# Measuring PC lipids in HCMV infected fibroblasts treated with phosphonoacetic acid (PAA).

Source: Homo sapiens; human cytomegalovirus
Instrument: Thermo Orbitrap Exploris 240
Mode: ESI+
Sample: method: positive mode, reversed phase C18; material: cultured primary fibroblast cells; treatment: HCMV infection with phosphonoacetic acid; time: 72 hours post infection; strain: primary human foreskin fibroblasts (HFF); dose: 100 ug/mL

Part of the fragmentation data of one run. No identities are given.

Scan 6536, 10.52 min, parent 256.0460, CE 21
256.046   100, 194.009   59, 125.107   10

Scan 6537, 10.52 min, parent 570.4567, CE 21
570.457   100, 371.227   28, 133.086   21, 258.147   18, 89.060   17, 489.851   16, 177.152   16, 559.073   16, 90.883   15

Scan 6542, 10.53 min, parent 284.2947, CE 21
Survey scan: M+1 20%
284.295   100, 284.056   2

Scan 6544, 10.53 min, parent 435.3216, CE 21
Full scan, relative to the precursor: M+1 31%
435.325   100, 185.099   33, 266.752   32, 274.132   31, 172.131   30, 59.000   29, 98.984   29, 60.948   28, 241.078   26, 375.705   25

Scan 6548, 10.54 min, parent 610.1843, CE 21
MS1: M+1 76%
610.185   100, 355.070   88, 537.537   19, 271.283   15, 73.047   12, 378.233   11, 278.000   11, 149.045   11, 163.135   11, 95.903   10, 405.448   10

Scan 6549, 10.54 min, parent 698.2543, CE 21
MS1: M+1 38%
698.254   100, 295.103   59, 221.084   34, 74.096   28, 108.884   25, 244.132   23, 496.245   22, 225.044   22, 221.217   21

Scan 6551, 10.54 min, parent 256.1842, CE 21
256.184   100, 194.009   6, 88.076   1, 125.107   1

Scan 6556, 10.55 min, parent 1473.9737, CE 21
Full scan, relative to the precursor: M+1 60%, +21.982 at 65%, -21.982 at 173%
278.940   100, 872.450   92, 296.951   91, 899.480   89, 871.447   85, 575.502   73, 1473.973   66, 882.467   62, 900.479   61, 881.465   57, 603.532   48, 604.536   45, 853.434   43, 274.969   42

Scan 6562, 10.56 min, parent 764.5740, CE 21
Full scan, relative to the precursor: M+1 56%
102.128   100, 764.574   37

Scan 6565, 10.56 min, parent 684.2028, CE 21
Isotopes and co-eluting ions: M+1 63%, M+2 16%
684.203   100, 429.089   40, 355.070   26, 359.028   18, 341.017   18, 73.047   11, 221.084   7, 225.042   6, 239.095   5, 281.049   4, 306.940   4, 203.127   4, 155.041   4, 308.684   4

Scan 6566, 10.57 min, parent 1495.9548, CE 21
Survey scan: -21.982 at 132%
1495.955   100, 875.418   13, 903.450   12, 1213.698   3, 1191.723   2, 876.432   2, 599.211   2, 621.192   1, 1241.723   1, 801.500   1, 1435.873   1, 463.219   1, 522.610   1, 247.838   1

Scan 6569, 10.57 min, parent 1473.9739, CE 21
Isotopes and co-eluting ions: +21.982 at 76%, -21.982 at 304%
278.941   100, 900.479   90, 899.477   88, 1473.970   78, 871.447   60, 296.950   59, 872.453   58, 603.537   56, 575.503   50, 576.504   47, 882.468   44, 604.534   43, 853.432   38, 854.436   37

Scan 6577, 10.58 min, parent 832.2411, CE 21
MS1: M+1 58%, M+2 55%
832.239   100, 355.070   58, 184.074   21, 299.062   20, 281.051   13, 221.085   10, 415.036   9, 359.028   7, 716.865   6, 290.071   6, 239.095   5, 274.902   5, 228.840   5, 214.837   5

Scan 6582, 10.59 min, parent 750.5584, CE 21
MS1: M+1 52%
88.112   100, 750.558   57

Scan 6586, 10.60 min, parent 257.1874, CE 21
257.188   100, 195.013   4, 202.090   2, 171.816   1, 103.899   1, 208.204   1, 201.068   1, 114.911   1, 198.822   1

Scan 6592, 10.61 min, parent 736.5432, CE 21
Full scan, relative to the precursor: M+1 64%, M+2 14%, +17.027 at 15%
736.542   100, 663.454   15, 551.328   11, 607.389   10, 202.067   5, 534.781   3, 172.064   3, 104.081   2, 104.967   2

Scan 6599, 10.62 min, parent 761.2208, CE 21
184.073   100, 761.220   27, 185.077   4, 158.964   3, 281.051   3, 300.062   3, 80.948   3, 488.872   3, 326.297   2, 302.155   2, 216.242   2, 162.803   2, 177.109   2, 416.749   2

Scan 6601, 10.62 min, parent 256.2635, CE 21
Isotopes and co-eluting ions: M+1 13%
256.263   100, 194.009   5

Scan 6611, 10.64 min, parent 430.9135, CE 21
158.964   100, 430.916   17, 64.977   11, 60.081   9, 98.984   6, 311.295   5, 182.185   4, 283.777   3, 396.084   3

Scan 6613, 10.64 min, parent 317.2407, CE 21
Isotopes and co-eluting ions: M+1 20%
102.128   100, 302.066   13, 287.106   12, 309.291   12, 239.940   11, 84.074   11, 194.878   11

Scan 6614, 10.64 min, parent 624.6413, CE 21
88.112   100, 624.634   62, 565.565   25, 513.257   10, 221.085   10, 295.102   9, 537.532   9, 281.053   9, 239.094   8, 607.207   8, 225.043   8, 158.964   8, 140.945   8, 94.981   7

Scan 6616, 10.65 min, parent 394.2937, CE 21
209.117   100, 150.026   86, 63.081   48, 58.034   43, 74.955   42, 77.054   39, 101.068   39

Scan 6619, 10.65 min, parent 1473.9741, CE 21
274.969   100, 601.519   60, 877.496   53, 603.534   52, 875.477   41, 575.502   26, 629.549   13, 903.515   10, 1340.858   10, 256.960   9, 760.752   8, 1246.000   8, 675.272   8, 477.966   7

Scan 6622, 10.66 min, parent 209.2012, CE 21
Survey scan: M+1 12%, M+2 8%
209.201   100, 149.023   4, 167.034   1

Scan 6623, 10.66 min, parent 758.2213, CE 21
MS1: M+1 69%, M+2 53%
758.222   100, 299.062   30, 184.073   21, 359.028   16, 281.051   15, 415.037   13, 503.104   12, 355.071   10, 221.084   9, 429.088   9, 149.045   8, 239.095   6, 225.043   6, 341.017   5

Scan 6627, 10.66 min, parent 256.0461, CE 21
256.046   100, 194.009   59, 88.076   8

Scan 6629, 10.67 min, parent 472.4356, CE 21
102.128   100, 238.219   52, 271.118   48, 249.825   46, 52.008   43, 85.111   40

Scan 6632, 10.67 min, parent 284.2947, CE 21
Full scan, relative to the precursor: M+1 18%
284.295   100, 284.056   1

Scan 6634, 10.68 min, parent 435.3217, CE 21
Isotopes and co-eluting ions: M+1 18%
435.324   100, 129.123   18, 351.315   17, 341.143   16, 99.973   16

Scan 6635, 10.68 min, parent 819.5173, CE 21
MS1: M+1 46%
156.175   100, 558.536   50, 355.723   46, 162.866   40

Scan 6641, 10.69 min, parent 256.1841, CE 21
256.184   100, 194.009   5, 88.076   1

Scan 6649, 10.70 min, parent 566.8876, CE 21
203.085   100, 311.315   61, 158.964   58, 283.282   55, 327.337   38, 299.306   36, 328.340   34, 300.310   31, 281.295   30, 310.311   27, 282.281   23, 430.913   23, 310.331   22, 309.325   21

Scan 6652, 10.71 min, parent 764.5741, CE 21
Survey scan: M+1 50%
102.128   100, 764.574   39

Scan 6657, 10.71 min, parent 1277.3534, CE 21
1277.354   100, 355.070   26, 299.062   15, 221.084   12, 281.051   10, 149.045   10, 356.071   10, 359.027   10, 225.043   9, 239.095   8, 429.088   8, 415.036   6, 430.089   5, 300.063   5

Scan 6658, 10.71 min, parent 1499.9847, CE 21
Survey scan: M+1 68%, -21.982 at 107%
1499.987   100, 278.940   11, 897.459   9, 296.950   7, 881.465   7, 899.476   7, 603.535   6, 601.517   6, 871.445   5, 1095.480   3, 849.948   3, 174.111   3, 174.140   3

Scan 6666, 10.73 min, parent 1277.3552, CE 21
355.070   100, 221.084   93, 299.061   79, 357.068   77, 149.045   64, 281.051   62, 431.086   62, 239.095   53, 300.063   51, 359.029   51, 356.071   46, 429.087   35, 361.025   35, 225.043   34

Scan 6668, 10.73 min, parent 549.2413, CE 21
413.266   100, 397.164   70, 310.387   69, 199.874   65, 93.956   64, 127.979   63, 346.060   63, 64.977   62

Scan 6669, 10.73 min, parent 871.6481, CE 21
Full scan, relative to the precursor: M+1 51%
209.201   100, 184.073   18, 506.109   11, 122.092   10, 227.234   9

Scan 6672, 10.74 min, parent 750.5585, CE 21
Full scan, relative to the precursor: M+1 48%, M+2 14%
88.112   100, 750.558   61

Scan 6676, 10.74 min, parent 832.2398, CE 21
832.240   100, 355.070   43, 299.062   13, 184.073   12, 221.084   10, 239.095   10, 281.051   9, 359.029   7, 149.045   7, 285.010   6, 763.332   5, 188.036   4, 101.012   4, 121.005   4

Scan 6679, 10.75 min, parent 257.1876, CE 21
257.188   100, 195.013   2, 222.274   2, 88.076   2, 239.993   1, 169.016   1

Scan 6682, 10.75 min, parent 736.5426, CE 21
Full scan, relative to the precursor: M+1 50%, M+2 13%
736.543   100, 663.453   15, 607.392   13, 551.328   9, 718.742   6, 495.262   4, 107.967   3, 442.998   3, 400.920   3, 298.796   3, 225.997   3, 460.107   3, 466.218   3

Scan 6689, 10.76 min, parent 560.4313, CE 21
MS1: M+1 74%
158.964   100, 518.451   78, 88.112   71, 141.075   58, 343.051   57, 285.163   57, 153.194   53

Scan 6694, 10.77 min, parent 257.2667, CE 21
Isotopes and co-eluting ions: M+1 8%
257.267   100, 203.085   4, 195.012   3, 219.837   1, 53.008   1, 103.071   1

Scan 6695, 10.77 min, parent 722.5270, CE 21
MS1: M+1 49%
722.526   100, 663.454   36, 607.390   30, 551.327   24, 495.264   10, 193.032   2, 222.146   2, 103.099   2, 687.369   2

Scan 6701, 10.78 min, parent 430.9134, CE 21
158.964   100, 430.917   20, 64.978   9, 60.081   8, 208.953   5, 98.984   3, 138.099   3, 422.047   3, 292.822   3, 109.111   3

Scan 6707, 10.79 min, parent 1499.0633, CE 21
627.534   100, 603.534   76, 1482.042   62, 1102.941   35, 398.994   28, 486.886   26, 174.096   26, 155.140   26, 329.159   24, 500.012   21

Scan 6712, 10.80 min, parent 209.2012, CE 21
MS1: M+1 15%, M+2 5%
209.201   100, 149.023   5, 167.034   1

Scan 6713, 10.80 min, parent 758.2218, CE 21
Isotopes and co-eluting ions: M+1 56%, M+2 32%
758.222   100, 299.061   33, 184.073   22, 415.036   18, 281.051   17, 203.085   16, 355.071   14, 429.089   12, 359.027   12, 503.107   11, 221.085   10, 149.045   9, 341.018   9, 239.095   7

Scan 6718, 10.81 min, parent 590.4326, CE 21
102.128   100, 590.434   46, 365.735   29, 503.205   29, 104.856   24, 266.844   23, 97.867   23, 280.215   22, 133.995   22, 359.148   21

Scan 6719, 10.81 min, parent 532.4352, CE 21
142.123   100, 419.469   33, 137.033   31, 450.085   31, 104.114   29, 154.830   28, 496.690   27, 76.070   25

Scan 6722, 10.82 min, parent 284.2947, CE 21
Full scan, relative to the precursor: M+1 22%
284.295   100, 284.056   1

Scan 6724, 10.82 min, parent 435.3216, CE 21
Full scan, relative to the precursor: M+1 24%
435.325   100, 380.256   23, 142.037   22, 345.829   21, 64.042   21, 54.008   20

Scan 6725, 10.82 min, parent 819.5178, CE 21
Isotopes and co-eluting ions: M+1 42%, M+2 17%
156.175   100, 612.159   74, 156.138   72, 128.898   68, 225.995   67

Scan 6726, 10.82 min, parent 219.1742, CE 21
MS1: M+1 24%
219.174   100, 54.000   2, 144.978   2, 102.035   2

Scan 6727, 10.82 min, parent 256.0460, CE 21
256.046   100, 194.009   63, 125.107   8, 88.076   6

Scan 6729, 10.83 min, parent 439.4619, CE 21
91.944   100, 334.246   92, 375.736   92, 375.985   90, 209.935   83, 272.994   83, 245.975   80, 241.199   79

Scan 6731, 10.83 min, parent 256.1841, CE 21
256.184   100, 194.009   5, 88.076   1, 125.107   1

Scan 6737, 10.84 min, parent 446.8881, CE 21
174.938   100, 149.024   67, 167.034   38, 328.680   34, 292.036   34, 288.117   32, 104.071   31, 90.958   31

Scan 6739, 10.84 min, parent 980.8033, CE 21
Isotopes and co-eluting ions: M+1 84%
184.073   100, 980.803   91, 625.026   9, 277.779   8, 377.889   8, 453.677   7, 502.945   7, 122.131   7, 415.864   7, 397.978   7, 245.823   6, 185.078   6, 223.160   6, 223.277   6
